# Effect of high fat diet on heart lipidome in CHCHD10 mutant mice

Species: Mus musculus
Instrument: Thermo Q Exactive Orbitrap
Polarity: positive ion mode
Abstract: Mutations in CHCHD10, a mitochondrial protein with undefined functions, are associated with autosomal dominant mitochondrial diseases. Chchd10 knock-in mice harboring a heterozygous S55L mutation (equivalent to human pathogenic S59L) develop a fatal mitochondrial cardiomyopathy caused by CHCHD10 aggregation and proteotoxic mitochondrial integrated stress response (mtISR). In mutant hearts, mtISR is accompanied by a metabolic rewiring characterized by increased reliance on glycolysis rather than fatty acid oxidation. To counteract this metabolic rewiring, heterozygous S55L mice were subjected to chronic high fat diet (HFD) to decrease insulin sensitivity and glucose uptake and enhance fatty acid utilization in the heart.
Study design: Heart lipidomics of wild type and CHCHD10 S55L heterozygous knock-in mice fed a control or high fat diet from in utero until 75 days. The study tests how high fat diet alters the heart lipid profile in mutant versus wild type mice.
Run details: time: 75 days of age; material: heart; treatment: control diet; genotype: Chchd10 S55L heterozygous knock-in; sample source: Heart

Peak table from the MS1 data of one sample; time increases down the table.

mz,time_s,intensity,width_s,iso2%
690.5414,1209,2.5e5,10,-
564.5338,1209,2.1e5,19,-
878.6609,1211,7.1e5,12,-
664.9457,1211,2.8e5,12,-
848.6135,1211,2.6e5,15,-
872.7167,1212,2.9e6,8,13
716.5574,1212,9.4e5,10,-
579.4381,1212,4.6e5,8,-
524.4753,1212,3.5e5,7,-
849.6155,1212,2.8e5,12,-
732.5514,1212,2.8e5,19,-
860.6843,1212,2.7e5,13,-
862.6288,1213,3.2e6,9,-
655.4695,1213,1.7e6,9,-
558.5090,1213,1.3e6,9,-
783.6321,1213,8.8e5,6,-
1108.7694,1213,5.3e5,9,-
692.5290,1213,4.8e5,14,-
551.5509,1213,4.1e5,11,-
639.4951,1214,4.4e6,8,10
617.5136,1214,1.8e6,8,-
563.4643,1214,1.6e6,7,-
840.5814,1214,7.8e5,9,-
1130.7515,1214,4.4e5,9,-
888.6445,1214,4.1e5,21,-
833.6500,1214,3.9e5,16,-
958.7170,1214,3.7e5,8,-
878.6014,1214,3.7e5,7,-
361.2732,1214,3.7e5,13,-
835.6655,1214,3.4e5,13,-
708.5064,1214,3.0e5,12,-
756.6337,1215,4.5e6,11,15
681.4843,1215,2.6e6,13,15
805.6777,1215,2.6e6,12,12
852.6452,1215,2.4e6,9,-
814.6840,1215,2.3e6,11,-
643.5287,1215,1.8e6,11,12
822.6385,1215,1.4e6,6,-
738.6228,1215,1.3e6,11,18
523.4716,1215,1.0e6,9,-
285.2418,1215,9.4e5,11,-
1006.8119,1215,6.1e5,8,-
567.4973,1215,5.6e5,11,-
707.4989,1215,3.6e5,20,-
576.5710,1215,2.6e5,8,-
696.5759,1215,2.6e5,8,-
612.1813,1215,2.3e5,12,-
549.4872,1216,3.7e6,9,7
605.4537,1216,1.6e6,13,8
391.2837,1216,9.9e5,190,-
691.5262,1216,8.3e5,16,-
625.5190,1216,5.5e5,13,-
669.5443,1216,3.6e5,9,-
860.6148,1216,3.0e5,8,-
817.5525,1216,2.8e5,21,-
387.2890,1216,2.4e5,7,-
825.6845,1218,3.2e6,11,18
1171.7533,1218,1.7e6,12,-
794.6416,1218,8.2e5,16,-
338.3412,1218,4.6e5,40,-
847.6671,1218,3.8e5,11,-
563.5511,1218,3.8e5,16,-
880.6101,1218,2.6e5,7,-
1121.9968,1218,2.6e5,25,-
1188.7795,1218,2.4e5,9,-
660.9523,1218,2.3e5,6,-
872.5683,1218,2.0e5,11,-
686.5712,1219,4.5e6,18,14
830.6044,1219,3.0e6,9,23
697.3650,1219,2.1e6,11,5
808.6663,1219,7.0e5,13,-
852.5863,1219,5.1e5,9,-
736.5855,1219,3.6e5,11,-
870.6198,1219,2.6e5,12,-
663.9483,1219,2.4e5,23,-
756.5890,1220,2.6e6,11,10
311.2575,1220,1.6e6,12,-
922.2888,1220,6.0e5,12,-
923.2913,1220,5.7e5,9,43
831.6535,1220,5.1e5,25,-
718.2946,1220,3.8e5,8,-
631.5667,1220,3.7e5,8,-
363.2888,1221,2.5e5,7,-
850.6668,1222,4.5e6,11,-
854.6607,1222,1.3e6,9,20
782.6481,1222,9.1e5,7,-
916.6775,1223,1.5e6,8,29
876.6830,1223,3.4e5,15,-
572.4493,1223,2.5e5,15,-
685.4352,1223,2.4e5,20,-
770.6031,1225,1.7e6,11,-
824.5541,1225,1.0e6,11,-
818.5414,1225,6.2e5,8,-
742.5740,1225,5.5e5,8,-
842.5425,1225,4.1e5,8,-
627.5338,1225,3.7e5,21,-
536.1648,1225,3.5e5,29,-
570.5277,1225,2.8e5,7,-
633.5310,1225,2.4e5,13,-
496.5086,1225,2.0e5,11,-
848.5535,1226,6.3e5,11,-
850.6277,1226,5.6e5,13,-
906.6275,1226,4.4e5,12,-
846.6332,1226,3.7e5,9,-
1155.0225,1226,2.4e5,6,-
468.4769,1226,2.4e5,7,-
889.6427,1227,2.9e5,13,-
604.5062,1228,3.7e6,9,10
890.6627,1228,2.0e6,11,-
667.6701,1228,1.5e6,11,-
610.5880,1228,1.5e6,9,21
264.2680,1228,4.6e5,8,-
672.5555,1228,4.0e5,6,-
737.0577,1228,2.6e5,22,-
1154.0750,1229,4.1e6,7,37
530.5295,1229,1.1e6,8,-
1132.0926,1229,9.0e5,6,40
624.6032,1229,8.7e5,9,-
652.5864,1229,6.4e5,11,-
684.5784,1229,4.4e5,14,-
895.5740,1229,3.7e5,28,-
777.6461,1229,2.6e5,9,-
415.2112,1229,2.1e5,16,-
1197.0122,1229,2.0e5,6,-
593.5136,1231,1.9e6,9,10
653.6542,1231,1.5e6,11,11
550.6280,1231,1.1e6,13,-
700.4729,1231,5.3e5,8,-
639.6362,1231,4.7e5,11,-
263.2366,1231,3.1e5,9,-
742.6175,1231,2.0e5,9,-
822.5994,1232,3.1e6,11,-
664.5896,1232,9.1e5,8,21
844.5812,1232,6.5e5,8,-
652.6711,1232,4.1e5,9,-
282.2787,1232,2.8e5,18,-
661.9506,1232,2.7e5,23,-
972.7339,1233,2.0e6,9,23
678.6025,1233,8.6e5,9,18
962.7848,1233,7.1e5,8,-
438.3784,1233,2.4e5,21,-
954.7231,1233,2.3e5,7,-
1180.0908,1234,1.7e6,7,28
994.7151,1234,1.7e6,9,26
826.6623,1234,1.2e6,25,-
618.5817,1234,9.9e5,11,-
726.4891,1234,7.0e5,9,-
744.6246,1234,6.2e5,16,-
709.4978,1234,4.8e5,6,-
718.6098,1235,1.7e6,11,12
600.5709,1235,9.0e5,8,-
1158.1087,1235,3.3e5,8,-
624.2357,1236,3.2e6,11,39
630.5218,1236,2.6e6,7,20
712.5864,1236,1.4e6,14,56
679.6708,1236,1.1e6,7,-
820.5826,1236,1.1e6,8,-
556.5450,1236,5.5e5,8,-
717.5425,1236,5.1e5,13,-
719.5427,1236,4.5e5,15,-
665.6550,1236,3.4e5,6,-
775.5438,1236,2.2e5,23,-
383.3303,1236,2.1e5,39,-
846.5946,1236,2.1e5,6,-
968.6992,1238,2.6e6,7,19
665.5110,1238,1.6e6,7,-
636.6013,1238,1.6e6,8,-
691.5261,1238,1.6e6,7,-
828.5869,1238,1.5e6,16,-
693.6857,1238,1.1e6,9,18
650.6188,1238,6.0e5,8,-
1184.1248,1238,5.5e5,6,-
707.5003,1238,5.3e5,7,-
923.6080,1238,4.4e5,11,-
928.7077,1238,3.3e5,5,-
660.5558,1239,3.7e6,11,-
946.7172,1239,3.2e6,9,22
753.5590,1239,1.3e6,15,-
644.5963,1239,1.1e6,13,-
783.5713,1239,6.8e5,9,-
666.5782,1239,5.7e5,6,-
892.6778,1240,4.3e6,9,20
801.6547,1240,1.4e6,8,-
920.6409,1240,1.2e6,9,-
726.5407,1240,1.1e6,8,-
828.6902,1240,1.1e6,16,-
903.6532,1240,9.7e5,10,-
626.5870,1240,8.3e5,13,-
645.6009,1240,7.7e5,10,-
865.6460,1240,5.4e5,7,-
912.6022,1240,4.4e5,10,-
845.6736,1240,4.0e5,5,-
929.7105,1240,3.4e5,5,-
426.3184,1240,2.9e5,6,-
813.7464,1241,3.3e6,9,-
1022.7496,1241,7.6e5,8,-
627.5890,1241,5.7e5,5,-
744.2059,1241,4.0e5,7,-
918.6945,1241,2.8e5,9,-
836.1676,1242,9.6e5,6,-
